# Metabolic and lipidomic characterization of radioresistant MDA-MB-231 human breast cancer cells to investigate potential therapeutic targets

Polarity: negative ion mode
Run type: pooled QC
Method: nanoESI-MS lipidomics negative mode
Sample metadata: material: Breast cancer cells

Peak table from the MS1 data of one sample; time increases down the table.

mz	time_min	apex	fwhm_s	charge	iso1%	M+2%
578.0	1.06	6.0e3	5	-	-	-
834.5	1.06	4.6e3	4	-	-	-
1039.6	1.06	4.3e3	2	1	104	-
615.0	1.06	4.2e3	3	-	-	-
1063.8	1.06	4.1e3	3	1	102	-
1062.4	1.06	3.8e3	3	-	-	-
861.4	1.06	3.7e3	1	1	68	-
624.7	1.06	3.5e3	1	-	-	-
811.0	1.06	3.4e3	6	-	-	-
1091.2	1.06	3.1e3	2	1	94	-
617.5	1.06	3.0e3	3	-	-	-
782.5	1.06	3.0e3	1	-	-	-
1062.1	1.06	3.0e3	5	-	-	-
836.0	1.06	2.9e3	2	-	-	-
533.2	1.06	3.6e3	5	-	-	-
812.2	1.06	3.4e3	3	-	-	-
747.4	1.07	5.9e3	1	-	-	-
598.1	1.07	3.2e3	6	-	-	-
722.6	1.07	2.9e3	6	-	-	-
820.2	1.07	2.8e3	1	-	-	-
557.0	1.07	4.8e3	2	-	-	-
762.5	1.07	3.7e3	5	-	-	-
553.2	1.07	3.0e3	8	-	-	-
749.6	1.07	3.4e3	4	-	-	-
611.9	1.07	6.2e3	8	-	-	-
887.3	1.07	3.5e3	1	-	-	-
509.1	1.07	5.9e3	10	-	-	-
588.8	1.07	4.4e3	6	-	-	-
719.6	1.07	3.5e3	7	1	63	-
844.5	1.07	3.5e3	5	-	-	-
595.1	1.08	5.7e3	1	-	-	-
558.0	1.08	4.1e3	6	-	-	-
776.5	1.08	3.9e3	3	-	-	-
533.2	1.08	3.7e3	7	-	-	-
836.7	1.08	3.7e3	4	-	-	-
1063.4	1.08	3.1e3	1	-	-	-
886.6	1.08	6.0e3	3	-	-	-
560.0	1.08	4.7e3	15	-	-	-
579.1	1.08	4.0e3	7	-	-	-
1064.7	1.08	3.5e3	2	-	-	-
883.5	1.08	2.8e3	5	1	83	-
750.7	1.08	2.8e3	2	-	-	-
568.0	1.08	6.1e3	2	1	51	-
559.8	1.08	4.5e3	4	-	-	-
861.8	1.08	3.9e3	4	-	-	-
775.6	1.08	3.9e3	12	-	-	-
816.3	1.08	3.5e3	5	-	-	-
816.5	1.08	3.1e3	9	-	-	-
588.3	1.08	5.7e3	2	-	-	-
721.6	1.08	3.3e3	4	-	-	-
507.1	1.08	3.1e3	5	-	-	-
1039.9	1.08	3.0e3	5	-	-	-
761.4	1.09	6.4e3	6	-	-	-
618.3	1.09	3.4e3	2	-	-	-
745.6	1.09	3.2e3	9	-	-	-
716.5	1.09	2.8e3	3	-	-	-
747.6	1.09	6.5e3	3	-	-	-
567.1	1.09	6.1e3	4	-	-	-
613.2	1.09	5.6e3	4	-	-	-
558.4	1.09	5.5e3	4	-	-	-
722.6	1.09	3.5e3	8	1	46	-
883.6	1.09	3.4e3	6	1	68	-
1042.3	1.09	3.2e3	10	-	-	-
887.8	1.09	6.9e3	2	1	57	-
1067.8	1.09	3.5e3	2	-	-	-
577.5	1.09	3.4e3	1	-	-	-
693.5	1.09	3.4e3	15	1	57	-
719.8	1.09	2.8e3	1	-	-	-
539.2	1.09	6.0e3	3	-	-	-
805.5	1.09	4.1e3	7	-	-	-
836.2	1.09	3.9e3	5	-	-	-
748.2	1.09	3.2e3	1	-	-	-
1030.6	1.09	2.9e3	2	1	66	-
748.6	1.09	5.9e3	5	1	56	-
592.3	1.09	5.2e3	3	-	-	-
641.0	1.09	3.0e3	7	-	-	-
1012.4	1.09	2.9e3	14	1	83	-
790.8	1.09	2.9e3	1	-	-	-
887.6	1.10	6.6e3	7	1	60	-
861.5	1.10	4.4e3	5	-	-	-
1041.5	1.10	3.5e3	10	-	-	-
616.8	1.10	3.4e3	4	-	-	-
581.8	1.10	2.9e3	2	-	-	-
776.6	1.10	2.9e3	7	-	-	-
863.6	1.10	6.6e3	4	1	60	-
590.0	1.10	5.5e3	12	-	-	-
718.7	1.10	4.9e3	2	-	-	-
844.5	1.10	3.1e3	6	-	-	-
790.5	1.10	6.9e3	8	-	-	-
583.1	1.10	6.1e3	1	-	-	-
534.4	1.10	5.7e3	5	-	-	-
565.7	1.10	5.6e3	1	-	-	-
783.9	1.10	5.2e3	2	-	-	-
534.0	1.10	3.6e3	4	-	-	-
805.0	1.10	3.0e3	3	-	-	-
1059.5	1.10	2.9e3	2	-	-	-
1063.2	1.10	2.8e3	3	-	-	-
886.8	1.10	4.9e3	1	-	-	-
593.4	1.10	3.9e3	4	-	-	-
598.6	1.10	3.0e3	5	-	-	-
578.3	1.11	5.8e3	2	-	-	-
835.8	1.11	4.2e3	1	-	-	-
593.3	1.11	4.1e3	6	-	-	-
599.9	1.11	4.1e3	3	-	-	-
590.5	1.11	3.9e3	1	-	-	-
745.6	1.11	3.1e3	4	-	-	-
791.4	1.11	2.8e3	3	-	-	-
1042.4	1.11	2.8e3	2	1	71	-
539.1	1.11	5.8e3	2	-	-	-
550.5	1.11	3.0e3	2	-	-	-
760.7	1.11	7.2e3	2	-	-	-
1014.5	1.11	3.3e3	7	-	-	-
1087.4	1.11	2.8e3	7	-	-	-
808.2	1.11	6.2e3	2	-	-	-
818.4	1.11	5.9e3	6	-	-	-
559.7	1.11	4.5e3	7	-	-	-
1040.4	1.11	4.1e3	1	-	-	-
556.8	1.11	4.1e3	2	-	-	-
597.9	1.11	3.3e3	7	-	-	-
642.1	1.11	2.8e3	11	-	-	-
595.2	1.12	6.8e3	7	-	-	-
792.4	1.12	3.4e3	7	1	78	-
758.8	1.12	3.3e3	6	-	-	-
774.5	1.12	3.3e3	9	-	-	-
762.4	1.12	3.3e3	3	-	-	-
888.5	1.12	3.1e3	1	-	-	-
620.9	1.12	2.9e3	7	-	-	-
789.3	1.12	7.1e3	11	-	-	-
759.6	1.12	5.5e3	2	-	-	-
640.1	1.12	4.2e3	6	-	-	-
630.8	1.12	3.7e3	3	-	-	-
886.6	1.12	6.2e3	6	-	-	-
583.6	1.12	5.4e3	4	-	-	-
719.6	1.12	3.9e3	3	-	-	-
775.7	1.12	3.8e3	5	-	-	-
766.4	1.12	3.1e3	3	-	-	-
1041.9	1.12	3.1e3	7	-	-	-
911.6	1.12	2.8e3	4	-	-	-
636.2	1.12	2.8e3	2	-	-	-
589.4	1.12	3.7e3	2	-	-	-
533.1	1.12	3.6e3	3	-	-	-
746.6	1.12	3.3e3	12	-	-	-
508.5	1.12	3.2e3	3	-	-	-
538.1	1.12	5.6e3	12	-	-	-
836.5	1.12	4.8e3	14	-	-	-
614.0	1.12	4.1e3	7	-	-	-
595.8	1.12	4.0e3	4	-	-	-
595.1	1.13	6.0e3	3	-	-	-
833.7	1.13	4.2e3	2	-	-	-
615.3	1.13	3.4e3	8	-	-	-
624.0	1.13	3.3e3	5	1	53	-
600.4	1.13	2.8e3	2	-	-	-
761.6	1.13	5.6e3	3	-	-	-
612.5	1.13	5.4e3	4	-	-	-
789.8	1.13	5.1e3	3	1	37	-
807.5	1.13	7.1e3	9	-	-	-
776.7	1.13	3.5e3	1	-	-	-
552.5	1.13	2.8e3	3	-	-	-
568.3	1.13	6.5e3	3	-	-	-
587.8	1.13	6.1e3	14	-	-	-
567.1	1.13	5.1e3	5	-	-	-
576.0	1.13	4.7e3	15	-	-	-
1067.0	1.13	4.1e3	7	-	-	-
540.2	1.13	3.5e3	6	-	-	-
637.2	1.13	2.8e3	4	-	-	-
578.0	1.13	6.1e3	3	-	-	-
606.8	1.13	6.0e3	7	-	-	-
749.6	1.13	3.0e3	4	-	-	-
590.8	1.13	2.8e3	3	-	-	-
598.3	1.13	2.8e3	1	-	-	-
718.6	1.14	5.5e3	5	-	-	-
630.7	1.14	3.6e3	11	-	-	-
792.6	1.14	2.9e3	2	1	70	-
835.8	1.14	5.8e3	2	-	-	-
559.4	1.14	5.1e3	2	-	-	-
539.4	1.14	4.4e3	2	-	-	-
612.6	1.14	4.1e3	2	-	-	-
861.6	1.14	3.7e3	2	-	-	-
618.1	1.14	3.4e3	4	-	-	-
750.8	1.14	3.3e3	2	-	-	-
757.4	1.14	2.7e3	4	-	-	-
509.2	1.14	6.5e3	6	-	-	-
1040.4	1.14	3.6e3	5	-	-	-
582.0	1.14	3.5e3	1	-	-	-
844.6	1.14	3.0e3	2	-	-	-
749.6	1.14	2.9e3	2	-	-	-
835.6	1.14	7.0e3	9	-	-	-
592.2	1.14	5.8e3	8	-	-	-
613.1	1.14	4.2e3	1	-	-	-
1061.0	1.14	3.5e3	2	-	-	-
639.5	1.14	3.0e3	1	-	-	-
1013.4	1.14	2.9e3	7	-	-	-
761.4	1.15	6.4e3	11	-	-	-
610.3	1.15	5.9e3	1	-	-	-
1039.3	1.15	3.1e3	7	-	-	-
808.2	1.15	7.2e3	8	-	-	-
578.3	1.15	6.5e3	4	-	-	-
790.4	1.15	5.0e3	8	1	53	-
596.5	1.15	4.2e3	1	-	-	-
597.2	1.15	4.2e3	12	-	-	-
569.1	1.15	3.2e3	5	-	-	-
764.4	1.15	2.8e3	5	-	-	-
538.3	1.15	5.9e3	6	-	-	-
511.1	1.15	5.1e3	9	1	53	-
577.7	1.15	4.9e3	3	-	-	-
550.2	1.15	4.7e3	12	-	-	-
757.7	1.15	4.1e3	4	-	-	-
775.6	1.15	3.9e3	7	-	-	-
1063.1	1.15	3.7e3	8	-	-	-
533.1	1.15	3.6e3	17	-	-	-
835.1	1.15	3.6e3	6	-	-	-
1088.1	1.15	2.8e3	4	-	-	-
759.4	1.15	5.5e3	5	-	-	-
511.0	1.15	5.5e3	13	1	50	-
785.0	1.15	5.3e3	5	-	-	-
1067.7	1.15	4.2e3	4	1	97	-
888.7	1.15	3.8e3	5	-	-	-
581.0	1.15	3.5e3	4	-	-	-
763.4	1.15	3.0e3	2	-	-	-
773.6	1.15	2.9e3	5	-	-	-
747.7	1.15	6.5e3	3	-	-	-
599.8	1.15	3.8e3	3	-	-	-
551.1	1.15	3.5e3	12	-	-	-
642.1	1.15	3.5e3	9	-	-	-
1041.6	1.15	2.8e3	3	-	-	-
836.6	1.16	4.4e3	1	-	-	-
591.1	1.16	4.1e3	8	-	-	-
579.2	1.16	3.5e3	8	-	-	-
534.6	1.16	7.2e3	2	-	-	-
589.1	1.16	4.8e3	13	-	-	-
761.7	1.16	4.1e3	2	1	74	-
600.0	1.16	3.6e3	12	-	-	-
750.6	1.16	3.5e3	6	-	-	-
510.0	1.16	3.2e3	5	-	-	-
636.9	1.16	2.9e3	4	-	-	-
1067.3	1.16	4.2e3	4	-	-	-
861.6	1.16	3.7e3	7	-	-	-
594.8	1.16	4.3e3	2	-	-	-
818.2	1.16	3.5e3	1	-	-	-
593.2	1.16	3.4e3	3	-	-	-
833.3	1.16	3.2e3	4	-	-	-
551.4	1.16	3.0e3	2	-	-	-
766.5	1.16	2.8e3	7	-	-	-
884.6	1.16	2.8e3	4	-	-	-
593.5	1.16	4.1e3	5	-	-	-
540.2	1.16	3.7e3	6	-	-	-
1042.9	1.16	3.0e3	2	-	-	-
1037.9	1.16	2.9e3	3	-	-	-
762.5	1.17	3.6e3	5	-	-	-
722.6	1.17	3.4e3	4	-	-	-
833.9	1.17	3.0e3	5	-	-	-
1063.2	1.17	2.8e3	2	-	-	-
568.2	1.17	6.9e3	9	-	-	-
583.4	1.17	5.2e3	1	-	-	-
810.3	1.17	4.6e3	3	-	-	-
559.8	1.17	4.1e3	2	-	-	-
861.7	1.17	3.1e3	3	-	-	-
1038.5	1.17	2.9e3	11	-	-	-
539.1	1.17	6.5e3	9	-	-	-
611.8	1.17	4.6e3	1	-	-	-
509.4	1.17	4.6e3	1	-	-	-
576.3	1.17	4.3e3	3	-	-	-
864.6	1.17	3.8e3	8	1	60	-
577.1	1.17	3.7e3	7	-	-	-
626.2	1.17	3.1e3	12	-	-	-
911.7	1.17	3.1e3	5	1	48	-
1014.6	1.17	2.9e3	4	-	-	-
635.0	1.17	2.8e3	14	-	-	-
590.2	1.17	4.6e3	4	-	-	-
636.1	1.17	2.8e3	2	-	-	-
624.9	1.17	2.7e3	5	-	-	-
596.3	1.17	5.7e3	2	-	-	-
556.8	1.17	4.5e3	5	-	-	-
598.4	1.17	2.8e3	2	-	-	-
748.2	1.17	2.8e3	2	-	-	-
595.2	1.18	6.1e3	8	-	-	-
718.5	1.18	6.0e3	4	-	-	-
818.4	1.18	5.6e3	6	-	-	-
552.2	1.18	4.2e3	8	-	-	-
578.6	1.18	3.7e3	2	-	-	-
1040.3	1.18	3.6e3	4	-	-	-
783.5	1.18	3.5e3	3	-	-	-
1064.0	1.18	3.5e3	16	-	-	-
776.5	1.18	2.9e3	3	-	-	-
718.6	1.18	6.1e3	4	-	-	-
806.6	1.18	3.7e3	11	-	-	-
834.3	1.18	3.6e3	3	-	-	-
835.6	1.18	6.4e3	10	-	-	-
539.4	1.18	5.4e3	2	-	-	-
581.9	1.18	4.2e3	3	-	-	-
613.6	1.18	4.1e3	5	-	-	-
1054.6	1.18	3.9e3	1	-	-	-
1010.7	1.18	3.0e3	3	-	-	-
809.1	1.18	4.3e3	2	-	-	-
612.7	1.18	4.2e3	1	-	-	-
819.5	1.18	3.9e3	8	-	-	-
883.6	1.18	3.9e3	4	-	-	-
575.8	1.18	3.2e3	4	-	-	-
816.3	1.18	3.0e3	5	-	-	-
1042.5	1.18	2.9e3	11	-	-	-
606.9	1.19	5.9e3	10	-	-	-
558.2	1.19	5.3e3	4	-	-	-
591.2	1.19	4.5e3	6	-	-	-
617.1	1.19	4.1e3	3	-	-	-
640.0	1.19	4.0e3	5	-	-	-
605.9	1.19	3.5e3	5	-	-	-
510.6	1.19	3.3e3	6	-	-	-
1037.3	1.19	2.8e3	9	-	-	-
758.0	1.19	5.4e3	7	-	-	-
588.7	1.19	3.7e3	5	-	-	-
567.8	1.19	3.5e3	1	-	-	-
569.1	1.19	3.1e3	5	-	-	-
1065.3	1.19	3.1e3	2	-	-	-
836.8	1.19	3.0e3	1	-	-	-
1089.0	1.19	2.9e3	3	-	-	-
1061.6	1.19	2.9e3	9	-	-	-
612.8	1.19	4.7e3	7	-	-	-
1040.6	1.19	4.3e3	6	-	-	-
764.5	1.19	3.0e3	7	-	-	-
609.7	1.19	5.2e3	4	-	-	-
608.0	1.19	4.5e3	1	-	-	-
589.0	1.19	4.4e3	10	-	-	-
632.1	1.19	3.8e3	6	-	-	-
614.9	1.19	3.7e3	3	-	-	-
510.2	1.19	3.6e3	6	-	-	-
1061.8	1.19	3.2e3	3	-	-	-
817.6	1.19	3.0e3	9	-	-	-
862.6	1.19	2.8e3	7	-	-	-
610.3	1.19	7.2e3	15	-	-	-
567.5	1.19	4.8e3	4	-	-	-
618.2	1.19	3.2e3	3	-	-	-
809.1	1.20	6.2e3	10	-	-	-
614.1	1.20	5.3e3	12	-	-	-
607.2	1.20	4.6e3	2	-	-	-
757.7	1.20	4.2e3	2	-	-	-
600.1	1.20	4.1e3	9	-	-	-
552.0	1.20	3.8e3	7	-	-	-
549.2	1.20	3.1e3	6	-	-	-
749.6	1.20	3.1e3	4	-	-	-
616.0	1.20	6.2e3	7	-	-	-
759.7	1.20	5.8e3	1	-	-	-
578.2	1.20	5.7e3	6	-	-	-
613.2	1.20	4.8e3	9	-	-	-
549.8	1.20	4.0e3	4	-	-	-
580.9	1.20	3.5e3	4	-	-	-
816.4	1.20	3.5e3	6	-	-	-
606.0	1.20	3.0e3	6	-	-	-
558.5	1.20	5.5e3	5	-	-	-
590.4	1.20	5.1e3	4	-	-	-
592.4	1.20	5.0e3	3	-	-	-
600.0	1.20	3.5e3	5	-	-	-
1038.2	1.20	3.0e3	3	-	-	-
559.1	1.20	6.5e3	5	-	-	-
577.8	1.20	5.5e3	5	-	-	-
509.7	1.20	3.4e3	3	-	-	-
832.2	1.20	3.3e3	4	-	-	-
602.0	1.20	3.1e3	1	-	-	-
1014.5	1.20	3.0e3	9	-	-	-
775.8	1.20	3.0e3	4	-	-	-
508.9	1.20	5.3e3	5	-	-	-
560.3	1.20	4.8e3	2	-	-	-
1063.6	1.20	3.0e3	3	-	-	-
863.6	1.21	5.2e3	5	-	-	-
592.1	1.21	5.0e3	4	-	-	-
747.3	1.21	4.1e3	1	-	-	-
810.8	1.21	3.4e3	4	-	-	-
1012.6	1.21	2.9e3	12	-	-	-
886.6	1.21	6.6e3	8	-	-	-
750.6	1.21	3.7e3	5	-	-	-
1039.2	1.21	3.7e3	4	-	-	-
595.7	1.21	3.6e3	2	-	-	-
1060.4	1.21	2.8e3	15	1	76	-
548.8	1.21	2.8e3	10	-	-	-
746.5	1.21	2.8e3	7	-	-	-
818.5	1.21	6.8e3	6	-	-	-
762.4	1.21	3.9e3	6	-	-	-
1066.3	1.21	3.6e3	4	-	-	-
1063.4	1.21	3.6e3	11	-	-	-
567.2	1.21	5.7e3	11	-	-	-
883.6	1.21	3.6e3	6	-	-	-
792.5	1.21	3.1e3	4	-	-	-
1013.6	1.21	3.0e3	5	1	78	-
846.5	1.21	2.9e3	8	-	-	-
838.5	1.21	2.8e3	2	-	-	-
587.8	1.22	5.4e3	13	-	-	-
590.1	1.22	4.7e3	5	-	-	-
810.0	1.22	4.5e3	7	1	61	-
613.8	1.22	4.1e3	3	-	-	-
888.5	1.22	4.0e3	4	1	69	-
630.9	1.22	3.6e3	8	-	-	-
508.6	1.22	3.6e3	3	-	-	-
749.6	1.22	3.2e3	3	-	-	-
508.4	1.22	2.8e3	6	-	-	-
583.8	1.22	7.1e3	4	-	-	-
1061.9	1.22	3.0e3	5	-	-	-
640.2	1.22	3.0e3	1	-	-	-
808.3	1.22	6.6e3	6	-	-	-
861.5	1.22	3.9e3	5	-	-	-
831.8	1.22	3.3e3	13	-	-	-
721.5	1.22	2.8e3	8	-	-	-
